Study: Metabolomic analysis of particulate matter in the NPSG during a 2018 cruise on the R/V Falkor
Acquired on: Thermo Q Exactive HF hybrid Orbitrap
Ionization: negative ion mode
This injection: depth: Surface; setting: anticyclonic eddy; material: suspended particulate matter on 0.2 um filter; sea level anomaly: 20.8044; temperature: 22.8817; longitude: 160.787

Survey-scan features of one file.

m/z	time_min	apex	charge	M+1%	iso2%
568.833	19.99	1.7e5	-	-	-
220.919	19.99	1.6e5	-	-	-
304.404	20.00	6.3e5	-	-	-
590.804	20.00	3.1e5	-	-	-
504.834	20.02	3.9e5	-	-	-
288.887	20.02	2.4e5	-	-	-
410.867	20.03	7.0e5	-	-	-
251.919	20.03	3.3e5	-	-	-
258.910	20.03	2.6e5	-	-	-
173.046	20.03	1.8e5	-	-	-
230.924	20.03	1.5e5	-	-	-
61.017	20.05	4.4e5	-	-	-
708.766	20.05	3.2e5	-	-	-
711.431	20.05	2.7e5	-	-	-
101.060	20.05	2.2e5	-	-	-
485.838	20.05	1.9e5	-	-	-
761.249	20.05	1.9e5	-	-	-
129.055	20.05	1.8e5	-	-	-
60.974	20.05	1.7e5	-	-	-
549.819	20.06	7.0e5	-	-	-
496.337	20.06	6.4e5	-	-	-
390.871	20.06	5.6e5	-	-	-
569.814	20.06	4.4e5	-	-	-
323.899	20.06	4.4e5	-	-	-
676.110	20.06	2.5e5	-	-	-
769.771	20.06	2.1e5	-	-	-
486.837	20.06	1.6e5	-	-	-
443.354	20.08	5.4e5	-	-	-
352.863	20.08	3.0e5	-	-	-
728.761	20.08	2.5e5	-	-	-
87.044	20.08	1.7e5	-	-	-
651.779	20.09	2.6e5	-	-	-
833.727	20.09	2.1e5	-	-	-
284.408	20.11	4.2e5	-	-	-
284.906	20.11	3.4e5	-	-	-
735.749	20.11	2.8e5	-	-	-
90.009	20.11	2.3e5	-	-	-
99.019	20.11	2.1e5	-	-	-
206.911	20.11	1.4e5	-	-	-
761.749	20.12	3.1e5	-	-	-
73.028	20.12	2.3e5	-	-	-
760.081	20.14	2.4e5	-	-	-
60.947	20.15	3.3e5	-	-	-
842.724	20.15	2.8e5	-	-	-
866.713	20.15	2.7e5	-	-	-
61.036	20.15	2.3e5	-	-	-
675.778	20.15	2.3e5	-	-	-
76.969	20.15	2.1e5	-	-	-
101.034	20.15	1.1e5	-	-	-
119.024	20.17	2.6e5	-	-	-
187.062	20.17	2.6e5	-	-	-
314.918	20.17	2.5e5	-	-	-
418.357	20.17	2.3e5	-	-	-
311.882	20.17	1.9e5	-	-	-
65.997	20.18	6.6e5	-	-	-
516.333	20.18	6.1e5	-	-	-
125.035	20.18	5.0e5	-	-	-
251.919	20.18	3.8e5	-	-	-
149.046	20.18	3.6e5	-	-	-
137.035	20.18	3.2e5	-	-	-
160.051	20.18	3.0e5	-	-	-
75.008	20.18	3.0e5	-	-	-
147.067	20.18	2.8e5	-	-	-
189.078	20.18	2.7e5	-	-	-
177.078	20.18	2.7e5	-	-	-
648.118	20.18	2.6e5	-	-	-
96.008	20.18	2.3e5	-	-	-
144.056	20.18	1.9e5	-	-	-
78.918	20.18	1.5e5	-	-	-
135.056	20.18	1.4e5	-	-	-
711.430	20.20	3.4e5	-	-	-
392.855	20.20	2.6e5	-	-	-
270.917	20.20	2.6e5	-	-	-
525.833	20.20	2.3e5	-	-	-
663.777	20.20	2.3e5	-	-	-
860.048	20.20	2.1e5	-	-	-
87.044	20.20	1.4e5	-	-	-
537.834	20.21	3.2e5	-	-	-
133.040	20.21	1.8e5	-	-	-
653.792	20.21	1.5e5	-	-	-
676.110	20.23	3.2e5	-	-	-
313.918	20.23	2.9e5	-	-	-
61.027	20.23	2.8e5	-	-	-
514.820	20.23	2.0e5	-	-	-
342.883	20.23	2.0e5	-	-	-
227.351	20.24	3.3e5	-	-	-
284.906	20.24	2.2e5	-	-	-
99.044	20.24	2.2e5	-	-	-
238.913	20.24	2.0e5	-	-	-
157.122	20.24	1.4e5	-	-	-
82.974	20.26	2.3e5	-	-	-
237.932	20.26	1.5e5	-	-	-
101.060	20.26	1.3e5	-	-	-
146.035	20.27	2.3e5	-	-	-
273.925	20.27	1.8e5	-	-	-
312.893	20.27	1.5e5	-	-	-
315.903	20.29	3.0e5	-	-	-
841.709	20.29	3.0e5	-	-	-
524.321	20.29	2.0e5	-	-	-
177.078	20.30	1.7e5	-	-	-
245.910	20.30	1.4e5	-	-	-
138.940	20.32	6.0e5	-	-	-
675.280	20.32	3.9e5	-	-	-
312.876	20.32	3.5e5	-	-	-
258.909	20.32	3.3e5	-	-	-
114.019	20.32	2.0e5	-	-	-
113.035	20.32	1.8e5	-	-	-
61.009	20.33	2.1e5	-	-	-
243.919	20.33	1.7e5	-	-	-
182.931	20.35	6.0e5	-	-	-
606.783	20.35	2.2e5	-	-	-
180.932	20.35	1.5e5	-	-	-
593.809	20.36	2.7e5	-	-	-
402.372	20.36	2.2e5	-	-	-
311.882	20.36	2.2e5	-	-	-
96.008	20.36	2.0e5	-	-	-
376.371	20.38	3.7e5	-	-	-
139.975	20.38	2.8e5	-	-	-
111.019	20.38	2.7e5	-	-	-
610.795	20.38	2.4e5	-	-	-
504.825	20.38	2.3e5	-	-	-
143.107	20.38	1.9e5	-	-	-
60.974	20.38	1.8e5	-	-	-
576.802	20.39	5.7e5	-	-	-
682.767	20.39	4.1e5	-	-	-
60.957	20.39	3.4e5	-	-	-
641.283	20.39	2.3e5	-	-	-
681.753	20.39	2.2e5	-	-	-
728.261	20.39	2.1e5	-	-	-
670.761	20.39	1.9e5	-	-	-
101.034	20.39	1.5e5	-	-	-
622.297	20.40	4.8e5	-	-	-
443.853	20.40	4.7e5	-	-	-
757.747	20.40	2.8e5	-	-	-
564.796	20.40	2.8e5	-	-	-
185.976	20.40	2.7e5	-	-	-
129.055	20.40	2.2e5	-	-	-
191.057	20.40	1.2e5	-	-	-
227.353	20.42	3.5e5	-	-	-
727.251	20.42	1.9e5	-	-	-
457.839	20.42	1.8e5	-	-	-
376.882	20.43	6.5e5	-	-	-
724.087	20.43	3.5e5	-	-	-
737.419	20.43	3.4e5	-	-	-
246.904	20.43	3.0e5	-	-	-
692.782	20.43	2.4e5	-	-	-
630.772	20.43	1.9e5	-	-	-
134.972	20.43	1.7e5	-	-	-
66.009	20.45	3.5e5	-	-	-
747.248	20.45	2.6e5	2	117	-
173.046	20.45	2.1e5	-	-	-
257.930	20.45	1.7e5	-	-	-
470.838	20.46	5.3e5	-	-	-
675.780	20.46	3.0e5	-	-	-
817.395	20.46	2.1e5	-	-	-
157.123	20.46	1.6e5	-	-	-
622.795	20.48	3.0e5	-	-	-
352.868	20.48	2.9e5	-	-	-
149.046	20.48	2.4e5	-	-	-
61.001	20.49	6.1e5	-	-	-
284.898	20.49	3.3e5	-	-	-
663.776	20.49	2.5e5	-	-	-
135.944	20.49	1.6e5	-	-	-
538.782	20.49	1.3e5	-	-	-
629.782	20.51	5.0e5	-	-	-
668.764	20.51	4.9e5	-	-	-
376.907	20.51	2.3e5	-	-	-
598.800	20.51	1.7e5	-	-	-
683.774	20.52	3.8e5	-	-	-
735.748	20.52	3.7e5	-	-	-
458.831	20.52	3.4e5	-	-	-
897.705	20.52	3.3e5	-	-	-
61.009	20.52	2.2e5	-	-	-
81.014	20.52	2.1e5	-	-	-
750.263	20.52	1.9e5	-	-	-
694.806	20.52	1.8e5	-	-	-
523.820	20.54	6.7e5	-	-	-
514.820	20.54	3.1e5	-	-	-
794.731	20.54	3.1e5	-	-	-
61.036	20.54	2.3e5	-	-	-
208.953	20.54	2.1e5	-	-	-
369.386	20.54	2.0e5	-	-	-
207.953	20.55	1.9e5	-	-	-
283.264	20.55	1.7e5	-	-	-
120.056	20.57	6.9e5	-	-	-
131.035	20.57	5.7e5	-	-	-
133.051	20.57	5.2e5	-	-	-
171.067	20.57	4.9e5	-	-	-
175.062	20.57	4.3e5	-	-	-
761.750	20.57	3.2e5	-	-	-
462.868	20.57	2.8e5	-	-	-
243.919	20.57	2.7e5	-	-	-
160.051	20.57	2.4e5	-	-	-
206.911	20.57	2.4e5	-	-	-
727.251	20.57	2.4e5	-	-	-
98.024	20.60	4.7e5	-	-	-
121.040	20.60	3.8e5	-	-	-
75.008	20.60	3.7e5	-	-	-
138.066	20.60	3.7e5	-	-	-
161.046	20.60	3.4e5	-	-	-
507.335	20.60	3.3e5	-	-	-
788.733	20.60	2.9e5	-	-	-
113.034	20.60	2.4e5	-	-	-
545.818	20.60	2.0e5	-	-	-
61.027	20.63	3.0e5	-	-	-
833.724	20.64	3.4e5	-	-	-
694.266	20.64	3.0e5	-	-	-
342.884	20.66	4.1e5	-	-	-
704.105	20.66	3.6e5	-	-	-
177.946	20.66	3.5e5	-	-	-
409.855	20.66	3.5e5	-	-	-
90.009	20.66	3.2e5	-	-	-
780.233	20.66	2.2e5	-	-	-
101.034	20.66	2.1e5	-	-	-
369.386	20.67	2.7e5	-	-	-
82.974	20.67	2.3e5	-	-	-
60.870	20.68	6.3e5	-	-	-
724.772	20.68	5.0e5	-	-	-
704.765	20.68	4.1e5	-	-	-
124.971	20.68	4.0e5	-	-	-
402.372	20.68	2.2e5	-	-	-
670.762	20.68	2.1e5	-	-	-
515.851	20.68	2.1e5	-	-	-
674.269	20.70	4.2e5	-	-	-
473.861	20.70	2.5e5	-	-	-
606.785	20.70	1.8e5	-	-	-
814.234	20.71	3.3e5	-	-	-
705.799	20.71	3.3e5	-	-	-
822.755	20.71	3.2e5	-	-	-
717.446	20.71	2.3e5	-	-	-
701.751	20.71	2.2e5	-	-	-
187.955	20.71	1.7e5	-	-	-
315.402	20.73	5.8e5	-	-	-
168.961	20.73	3.3e5	-	-	-
838.392	20.73	3.2e5	-	-	-
747.749	20.73	3.0e5	-	-	-
752.076	20.73	2.1e5	-	-	-
241.922	20.73	2.0e5	-	-	-
164.977	20.73	1.9e5	-	-	-
728.262	20.74	3.7e5	-	-	-
314.917	20.74	2.5e5	-	-	-
91.021	20.74	2.0e5	-	-	-
86.024	20.76	5.5e5	-	-	-
845.726	20.76	5.3e5	-	-	-
735.748	20.76	3.2e5	-	-	-
614.301	20.76	3.1e5	-	-	-
185.975	20.76	2.3e5	-	-	-
61.036	20.76	2.2e5	-	-	-
833.216	20.76	2.1e5	-	-	-
87.044	20.76	1.6e5	-	-	-
124.982	20.77	3.8e5	-	-	-
803.745	20.77	3.4e5	-	-	-
675.778	20.77	3.1e5	-	-	-
830.726	20.77	3.1e5	-	-	-
146.035	20.77	2.0e5	-	-	-
708.268	20.79	5.6e5	-	-	-
800.730	20.79	3.3e5	-	-	-
874.702	20.79	3.2e5	-	-	-
652.817	20.79	3.0e5	-	-	-
352.868	20.79	2.4e5	-	-	-
556.806	20.80	6.4e5	-	-	-
227.348	20.80	3.7e5	-	-	-
805.737	20.80	3.0e5	-	-	-
160.051	20.80	2.8e5	-	-	-
349.390	20.80	2.7e5	-	-	-
283.264	20.80	2.7e5	-	-	-
60.947	20.80	2.6e5	-	-	-
164.046	20.80	2.5e5	-	-	-
157.123	20.80	1.6e5	-	-	-
60.967	20.82	5.7e5	-	-	-
66.009	20.82	4.4e5	-	-	-
97.040	20.82	3.7e5	-	-	-
800.771	20.82	3.0e5	-	-	-
747.247	20.82	2.8e5	-	-	-
82.040	20.83	6.7e5	-	-	-
124.051	20.83	6.1e5	-	-	-
171.960	20.83	4.9e5	-	-	-
108.019	20.83	3.9e5	-	-	-
125.035	20.83	3.8e5	-	-	-
138.066	20.83	3.2e5	-	-	-
147.067	20.83	3.0e5	-	-	-
140.046	20.83	3.0e5	-	-	-
113.034	20.83	2.9e5	-	-	-
61.017	20.83	2.9e5	-	-	-
99.019	20.83	2.6e5	-	-	-
237.932	20.83	2.6e5	-	-	-
173.046	20.83	1.7e5	-	-	-
811.762	20.85	3.8e5	-	-	-
198.078	20.85	2.2e5	-	-	-
486.855	20.85	2.1e5	-	-	-
134.972	20.85	1.9e5	-	-	-
135.055	20.85	1.7e5	-	-	-
323.899	20.86	3.3e5	-	-	-
789.779	20.86	2.5e5	-	-	-
227.948	20.86	2.0e5	-	-	-
547.327	20.86	1.8e5	-	-	-
789.739	20.88	6.8e5	-	-	-
838.391	20.88	5.5e5	-	-	-
270.942	20.88	4.0e5	-	-	-
149.046	20.88	3.5e5	-	-	-
641.283	20.88	3.0e5	-	-	-
644.798	20.88	2.6e5	-	-	-
177.077	20.88	2.5e5	-	-	-
119.024	20.88	2.4e5	-	-	-
728.761	20.88	2.2e5	-	-	-
130.040	20.89	6.7e5	-	-	-
134.035	20.89	6.1e5	-	-	-
171.067	20.89	4.0e5	-	-	-
162.066	20.89	3.7e5	-	-	-
187.062	20.89	3.3e5	-	-	-
186.078	20.89	3.3e5	-	-	-
349.884	20.89	3.0e5	-	-	-
243.919	20.89	2.9e5	-	-	-
71.982	20.89	2.9e5	-	-	-
166.061	20.89	2.6e5	-	-	-
207.953	20.89	2.6e5	-	-	-
375.376	20.89	2.6e5	-	-	-
353.896	20.89	1.9e5	-	-	-
167.960	20.90	5.0e5	-	-	-
402.372	20.90	4.5e5	-	-	-
687.279	20.90	3.2e5	-	-	-
823.410	20.90	2.4e5	-	-	-
816.081	20.90	2.2e5	-	-	-
96.008	20.90	1.9e5	-	-	-
602.304	20.92	6.7e5	-	-	-
81.014	20.92	2.8e5	-	-	-
363.895	20.92	2.7e5	-	-	-
419.868	20.92	2.6e5	-	-	-
735.746	20.92	2.3e5	-	-	-
704.440	20.92	1.7e5	-	-	-
416.899	20.92	1.7e5	-	-	-
724.769	20.93	4.6e5	-	-	-
833.722	20.93	2.8e5	-	-	-
697.442	20.93	2.4e5	-	-	-
255.233	20.93	1.9e5	-	-	-
139.975	20.93	1.9e5	-	-	-
549.319	20.95	6.9e5	-	-	-
825.396	20.95	6.1e5	-	-	-
315.902	20.95	3.9e5	-	-	-
114.019	20.95	2.2e5	-	-	-
99.044	20.95	1.6e5	-	-	-
602.803	20.96	5.5e5	-	-	-
817.398	20.96	5.2e5	-	-	-
704.769	20.96	4.3e5	-	-	-
653.794	20.96	3.8e5	-	-	-
747.087	20.96	2.8e5	-	-	-
838.726	20.96	2.7e5	-	-	-
741.763	20.96	2.0e5	-	-	-
667.285	20.98	4.4e5	-	-	-
708.767	20.98	4.3e5	-	-	-
394.851	20.98	2.3e5	-	-	-
720.267	20.98	2.3e5	-	-	-
752.759	20.99	6.8e5	-	-	-
821.719	20.99	5.5e5	-	-	-
833.739	20.99	4.8e5	-	-	-
716.756	20.99	4.4e5	-	-	-
614.302	20.99	3.8e5	-	-	-
761.751	20.99	3.5e5	-	-	-
387.879	20.99	2.7e5	-	-	-
87.008	20.99	2.3e5	-	-	-
61.010	20.99	1.8e5	-	-	-
270.929	21.01	6.0e5	-	-	-
803.743	21.01	2.7e5	-	-	-
774.750	21.02	3.2e5	-	-	-
738.114	21.04	5.3e5	-	-	-
697.281	21.04	3.7e5	-	-	-
185.971	21.04	3.4e5	-	-	-
682.767	21.04	2.3e5	-	-	-
545.818	21.04	1.9e5	-	-	-
515.851	21.05	3.4e5	-	-	-
652.817	21.05	3.1e5	-	-	-
111.019	21.05	2.2e5	-	-	-
750.263	21.07	5.0e5	2	58	-
747.247	21.07	3.4e5	2	137	-
61.027	21.07	3.0e5	-	-	-
800.772	21.07	3.0e5	-	-	-
354.892	21.07	2.9e5	-	-	-
789.779	21.07	2.5e5	-	-	-
663.807	21.08	7.0e5	-	-	-
873.379	21.08	6.5e5	-	-	-
508.850	21.08	5.7e5	-	-	-
610.824	21.08	4.7e5	-	-	-
768.084	21.08	4.7e5	-	-	-
124.982	21.08	4.5e5	-	-	-
687.280	21.08	3.2e5	-	-	-
752.079	21.08	3.0e5	-	-	-
561.320	21.08	2.7e5	-	-	-
705.799	21.10	5.8e5	-	-	-
568.835	21.10	5.6e5	-	-	-
795.406	21.10	5.6e5	-	-	-
335.398	21.10	4.5e5	-	-	-
720.768	21.10	3.6e5	-	-	-
486.855	21.10	2.9e5	-	-	-
473.861	21.10	2.4e5	-	-	-
394.929	21.10	2.4e5	-	-	-
780.761	21.11	6.8e5	-	-	-
855.725	21.11	6.4e5	-	-	-
711.432	21.11	6.3e5	-	-	-
146.979	21.11	4.3e5	-	-	-
736.797	21.11	3.9e5	-	-	-
